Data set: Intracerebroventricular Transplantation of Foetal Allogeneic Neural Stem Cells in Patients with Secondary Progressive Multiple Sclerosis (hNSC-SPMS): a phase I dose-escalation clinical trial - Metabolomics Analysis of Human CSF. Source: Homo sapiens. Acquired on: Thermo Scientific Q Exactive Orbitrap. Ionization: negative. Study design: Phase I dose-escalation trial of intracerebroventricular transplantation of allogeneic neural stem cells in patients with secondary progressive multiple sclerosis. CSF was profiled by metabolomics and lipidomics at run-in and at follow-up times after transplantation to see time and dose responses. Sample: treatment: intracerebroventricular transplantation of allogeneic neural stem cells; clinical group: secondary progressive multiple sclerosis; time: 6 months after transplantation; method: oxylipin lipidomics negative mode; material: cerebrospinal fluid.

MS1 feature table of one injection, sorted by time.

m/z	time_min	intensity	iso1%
186.941	0.71	2.3e5	-
494.735	0.71	2.1e5	-
408.859	0.71	2.1e5	-
187.041	0.71	2.1e5	-
622.678	0.71	2.1e5	-
672.681	0.71	2.1e5	-
410.856	0.71	1.9e5	-
247.044	0.71	1.7e5	-
706.484	0.71	1.7e5	-
450.800	0.71	1.7e5	-
168.017	0.71	1.6e5	-
185.981	0.71	1.4e5	-
626.671	0.71	1.2e5	-
303.083	0.71	3.2e5	-
506.760	0.71	3.2e5	-
142.997	0.71	2.9e5	-
279.039	0.71	2.4e5	-
326.850	0.71	2.4e5	-
624.675	0.71	2.2e5	-
197.067	0.71	2.1e5	-
742.452	0.71	1.7e5	-
238.999	0.71	1.6e5	-
446.805	0.71	1.6e5	-
132.055	0.71	1.4e5	-
283.103	0.72	2.2e5	-
340.917	0.72	2.1e5	-
566.717	0.72	2.0e5	-
219.045	0.72	1.9e5	-
408.770	0.72	1.9e5	-
398.875	0.72	1.8e5	-
516.789	0.72	1.7e5	-
214.970	0.72	1.5e5	-
458.831	0.72	1.4e5	-
124.050	0.72	1.3e5	-
538.663	0.72	1.3e5	-
324.823	0.72	1.3e5	-
123.055	0.72	1.1e5	-
151.025	0.72	3.0e5	-
275.054	0.72	2.5e5	-
534.716	0.72	1.7e5	-
708.592	0.72	1.6e5	-
754.525	0.72	1.6e5	-
538.754	0.72	1.4e5	-
416.802	0.72	1.4e5	-
756.523	0.72	1.4e5	-
143.034	0.73	3.0e5	-
482.792	0.73	2.4e5	-
598.710	0.73	2.3e5	-
540.751	0.73	2.2e5	-
149.044	0.73	2.0e5	-
480.795	0.73	1.7e5	-
542.749	0.73	1.5e5	-
706.595	0.73	1.5e5	-
213.049	0.73	1.4e5	-
658.666	0.73	1.4e5	-
306.919	0.73	1.4e5	-
364.878	0.73	1.3e5	-
575.107	0.73	1.1e5	-
786.601	0.73	1.0e5	-
172.940	0.73	9.8e4	-
118.050	0.73	9.4e4	-
377.086	0.73	8.6e4	-
150.066	0.73	2.4e5	-
238.931	0.73	2.3e5	-
131.034	0.73	1.7e5	-
215.362	0.73	1.7e5	-
656.668	0.73	1.6e5	-
148.051	0.73	1.5e5	-
151.060	0.73	1.5e5	-
115.919	0.73	1.4e5	-
596.713	0.73	1.2e5	-
134.035	0.73	1.2e5	-
100.932	0.73	1.1e5	-
136.050	0.73	1.1e5	-
386.925	0.73	9.4e4	-
124.006	0.73	8.8e4	-
197.031	0.74	1.7e5	-
176.900	0.74	1.4e5	-
121.039	0.74	8.6e4	-
164.926	0.74	7.6e4	-
154.061	0.75	2.8e5	-
197.022	0.75	1.8e5	-
628.536	0.75	1.1e5	-
134.882	0.75	9.1e4	-
719.150	0.75	7.3e4	-
154.897	0.76	1.8e5	-
156.894	0.76	1.1e5	-
201.034	0.76	1.0e5	-
185.981	0.76	8.1e4	-
514.613	0.76	6.7e4	-
690.486	0.76	5.6e4	-
238.891	0.76	5.5e4	-
183.015	0.77	1.6e5	-
306.762	0.77	8.7e4	-
791.465	0.77	6.7e4	-
438.657	0.77	6.3e4	-
564.781	0.77	5.5e4	-
612.533	0.77	5.0e4	-
566.779	0.77	4.7e4	-
170.832	0.77	2.6e5	-
339.898	0.77	2.2e5	-
341.895	0.77	2.1e5	-
168.835	0.77	1.7e5	-
228.993	0.77	1.5e5	-
135.894	0.77	1.5e5	-
172.829	0.77	1.2e5	-
180.859	0.77	8.7e4	-
267.944	0.77	8.4e4	-
343.891	0.77	7.6e4	-
307.915	0.77	6.6e4	-
163.024	0.77	4.3e4	-
255.822	0.78	2.5e5	-
257.819	0.78	2.3e5	-
253.843	0.78	1.9e5	-
232.988	0.78	1.9e5	-
255.840	0.78	1.8e5	-
241.012	0.78	1.2e5	-
219.845	0.78	1.0e5	-
320.743	0.78	9.5e4	-
259.816	0.78	7.8e4	-
217.866	0.78	7.7e4	-
248.803	0.78	7.2e4	-
257.837	0.78	6.5e4	-
554.574	0.78	6.3e4	-
202.997	0.78	6.1e4	-
177.859	0.78	5.9e4	-
436.660	0.78	4.9e4	-
480.638	0.78	4.4e4	-
440.655	0.78	4.3e4	-
380.698	0.78	4.2e4	-
260.944	0.78	4.2e4	-
264.781	0.78	1.9e5	-
180.066	0.78	1.2e5	-
304.765	0.78	1.1e5	-
166.835	0.78	1.1e5	-
524.777	0.78	7.5e4	-
642.691	0.78	6.8e4	-
404.687	0.78	6.7e4	-
178.858	0.78	6.3e4	-
552.577	0.78	5.4e4	-
308.760	0.78	4.9e4	-
760.606	0.78	4.7e4	-
412.728	0.78	4.4e4	-
702.647	0.78	4.4e4	-
187.072	0.78	3.0e4	-
262.784	0.79	2.7e5	-
167.833	0.79	1.9e5	-
148.863	0.79	1.6e5	-
212.020	0.79	9.1e4	-
243.931	0.79	8.2e4	-
644.689	0.79	7.9e4	-
322.740	0.79	7.9e4	-
266.778	0.79	5.7e4	-
556.571	0.79	5.7e4	-
318.746	0.79	5.6e4	-
346.728	0.79	5.3e4	-
324.737	0.79	4.9e4	-
159.844	0.79	4.8e4	-
614.530	0.79	4.8e4	-
378.701	0.79	4.7e4	-
398.695	0.79	4.6e4	-
498.612	0.79	4.3e4	-
309.102	0.79	3.8e4	-
502.088	0.79	3.7e4	-
224.996	0.79	3.4e4	-
260.787	0.79	1.5e5	-
355.893	0.79	9.4e4	-
157.862	0.79	8.9e4	-
252.951	0.79	8.2e4	-
528.771	0.79	7.9e4	-
154.868	0.79	7.1e4	-
259.023	0.79	6.9e4	-
174.886	0.79	6.9e4	-
496.616	0.79	6.2e4	-
585.664	0.79	5.2e4	-
156.865	0.79	5.0e4	-
124.014	0.79	4.2e4	-
524.598	0.79	4.1e4	-
336.911	0.79	3.5e4	-
422.680	0.79	3.4e4	-
108.901	0.79	3.2e4	-
238.853	0.79	2.9e4	-
174.839	0.80	3.0e5	-
250.954	0.80	2.7e5	-
172.842	0.80	2.7e5	-
117.927	0.80	2.1e5	-
166.835	0.80	1.1e5	-
176.836	0.80	9.9e4	-
274.105	0.80	8.3e4	-
373.817	0.80	7.8e4	-
586.730	0.80	7.8e4	-
352.898	0.80	7.5e4	-
118.926	0.80	6.0e4	-
352.783	0.80	5.8e4	-
583.667	0.80	5.7e4	-
290.088	0.80	5.6e4	-
204.825	0.80	4.8e4	-
467.750	0.80	4.7e4	-
700.650	0.80	4.4e4	-
179.860	0.80	4.4e4	-
649.127	0.80	4.4e4	-
646.686	0.80	4.3e4	-
296.812	0.80	4.2e4	-
368.862	0.80	4.0e4	-
338.715	0.80	3.8e4	-
366.864	0.80	3.7e4	-
433.773	0.80	3.6e4	-
640.694	0.80	3.5e4	-
308.099	0.81	2.6e5	-
198.097	0.81	2.4e5	-
351.861	0.81	2.3e5	-
158.846	0.81	2.3e5	-
197.516	0.81	2.2e5	-
196.096	0.81	2.0e5	-
147.937	0.81	1.8e5	-
195.523	0.81	1.7e5	-
315.859	0.81	1.5e5	-
237.915	0.81	1.3e5	-
200.099	0.81	1.1e5	-
199.509	0.81	1.1e5	-
525.708	0.81	7.6e4	-
319.879	0.81	7.6e4	-
355.855	0.81	6.9e4	-
259.895	0.81	4.0e4	-
224.819	0.81	3.9e4	-
419.804	0.81	3.7e4	-
583.139	0.81	3.2e4	-
182.949	0.81	3.1e4	-
353.858	0.81	2.1e5	-
395.825	0.81	1.1e5	-
526.774	0.81	1.0e5	-
584.733	0.81	9.8e4	-
171.006	0.81	9.1e4	-
466.818	0.81	8.5e4	-
453.784	0.81	7.8e4	-
455.781	0.81	7.6e4	-
470.812	0.81	6.5e4	-
184.903	0.81	6.4e4	-
169.833	0.81	6.0e4	-
523.711	0.81	5.9e4	-
149.934	0.81	5.5e4	-
313.889	0.81	5.3e4	-
465.753	0.81	5.2e4	-
191.928	0.81	5.2e4	-
212.886	0.81	5.0e4	-
582.735	0.81	4.4e4	-
350.786	0.81	4.2e4	-
477.763	0.81	3.6e4	-
142.875	0.81	2.7e4	-
277.913	0.82	1.3e5	-
182.906	0.82	9.8e4	-
386.878	0.82	9.7e4	-
181.838	0.82	9.3e4	-
317.856	0.82	9.1e4	-
397.822	0.82	8.6e4	-
337.867	0.82	8.2e4	-
168.831	0.82	7.0e4	-
253.861	0.82	6.4e4	-
251.863	0.82	6.3e4	-
107.906	0.82	4.8e4	-
236.866	0.82	4.6e4	-
140.011	0.82	4.5e4	-
366.057	0.82	4.3e4	-
344.893	0.82	4.3e4	-
446.834	0.82	4.0e4	-
457.778	0.82	3.6e4	-
410.744	0.82	3.3e4	-
177.844	0.82	3.0e5	-
163.846	0.82	1.3e5	-
154.918	0.82	1.0e5	-
292.828	0.82	6.5e4	-
375.814	0.82	6.5e4	-
234.869	0.82	6.4e4	-
294.824	0.82	5.5e4	-
293.877	0.82	5.2e4	-
143.864	0.82	3.6e4	-
373.843	0.82	3.5e4	-
156.915	0.82	3.5e4	-
475.766	0.82	3.3e4	-
209.833	0.83	1.1e5	-
141.867	0.83	6.4e4	-
359.849	0.83	6.2e4	-
339.863	0.83	5.8e4	-
165.843	0.83	4.5e4	-
218.874	0.83	3.4e4	-
179.841	0.83	2.9e5	-
166.835	0.83	7.5e4	-
161.875	0.83	6.0e4	-
123.877	0.83	5.0e4	-
241.793	0.83	4.4e4	-
146.930	0.83	2.8e4	-
431.776	0.83	2.4e4	-
243.790	0.83	2.3e4	-
621.958	0.83	2.3e4	-
275.957	0.84	1.5e5	-
161.849	0.84	1.3e5	-
129.866	0.84	1.0e5	-
159.878	0.84	7.6e4	-
288.859	0.84	4.4e4	-
286.862	0.84	4.3e4	-
361.846	0.84	3.7e4	-
228.903	0.84	3.2e4	-
296.891	0.84	3.2e4	-
220.871	0.84	3.1e4	-
198.889	0.84	2.7e4	-
298.888	0.84	2.4e4	-
695.977	0.84	2.3e4	-
241.181	0.84	2.3e4	-
411.817	0.84	2.2e4	-
325.888	0.85	2.8e4	-
189.870	0.85	2.6e4	-
126.880	0.85	4.5e4	-
128.877	0.85	3.4e4	-
585.981	0.85	3.4e4	-
587.979	0.85	3.3e4	-
174.955	0.85	3.3e4	-
357.924	0.85	3.3e4	-
221.834	0.85	3.2e4	-
170.870	0.85	2.4e4	-
223.831	0.85	2.2e4	-
148.949	0.85	2.1e4	-
132.966	0.86	1.0e5	-
159.859	0.86	5.6e4	-
201.870	0.86	3.7e4	-
105.018	0.87	6.7e4	-
341.929	0.87	4.7e4	-
215.886	0.87	2.4e5	-
103.919	0.87	1.8e5	-
187.022	0.87	1.3e5	-
435.959	0.87	1.2e5	-
365.136	0.88	3.0e5	-
382.101	0.88	3.0e5	-
180.066	0.88	2.9e5	-
173.009	0.88	2.6e5	-
202.072	0.88	2.3e5	-
245.983	0.88	2.2e5	-
218.103	0.88	2.1e5	-
119.034	0.88	2.0e5	-
240.049	0.88	2.0e5	-
243.062	0.88	2.0e5	-
211.083	0.88	1.9e5	-
384.047	0.88	1.9e5	-
185.993	0.88	1.8e5	-
181.036	0.88	1.7e5	-
130.050	0.88	1.7e5	-
551.149	0.88	1.6e5	40
267.074	0.88	1.6e5	-
197.068	0.88	1.6e5	-
457.941	0.88	1.6e5	-
383.024	0.88	1.6e5	-
432.985	0.88	1.5e5	-
203.014	0.88	1.4e5	-
187.977	0.88	1.4e5	-
279.040	0.88	1.4e5	-
466.969	0.88	1.3e5	-
243.968	0.88	1.3e5	-
242.067	0.88	1.3e5	-
123.901	0.88	1.3e5	-
133.051	0.88	1.3e5	-
124.890	0.88	1.2e5	-
315.097	0.88	1.2e5	-
260.078	0.88	1.1e5	-
448.022	0.88	1.1e5	-
260.024	0.88	1.1e5	-
289.974	0.88	1.1e5	-
205.035	0.88	1.0e5	-
292.943	0.88	1.0e5	-
313.053	0.88	9.9e4	-
134.864	0.88	9.7e4	-
160.061	0.88	9.2e4	-
348.070	0.88	9.2e4	-
155.951	0.88	9.1e4	-
144.066	0.88	9.0e4	-
187.042	0.88	8.8e4	-
263.009	0.88	7.8e4	-
232.976	0.88	7.8e4	-
146.045	0.88	7.6e4	-
282.060	0.88	7.1e4	-
180.917	0.88	7.0e4	-
235.974	0.88	6.9e4	-
201.993	0.88	6.9e4	-
311.956	0.88	6.9e4	-
175.024	0.88	6.8e4	-
173.962	0.88	6.6e4	-
263.039	0.88	6.5e4	-
257.900	0.88	6.3e4	-
187.991	0.88	6.2e4	-
238.025	0.88	6.1e4	-
143.951	0.88	6.1e4	-
142.050	0.88	6.0e4	-
347.048	0.88	5.9e4	-
570.005	0.88	5.7e4	-
110.024	0.88	5.6e4	-
117.018	0.88	5.1e4	-
537.882	0.88	5.0e4	-
341.908	0.88	4.7e4	-
114.019	0.88	4.6e4	-
136.862	0.88	4.5e4	-
208.974	0.88	4.5e4	-
116.034	0.88	4.4e4	-
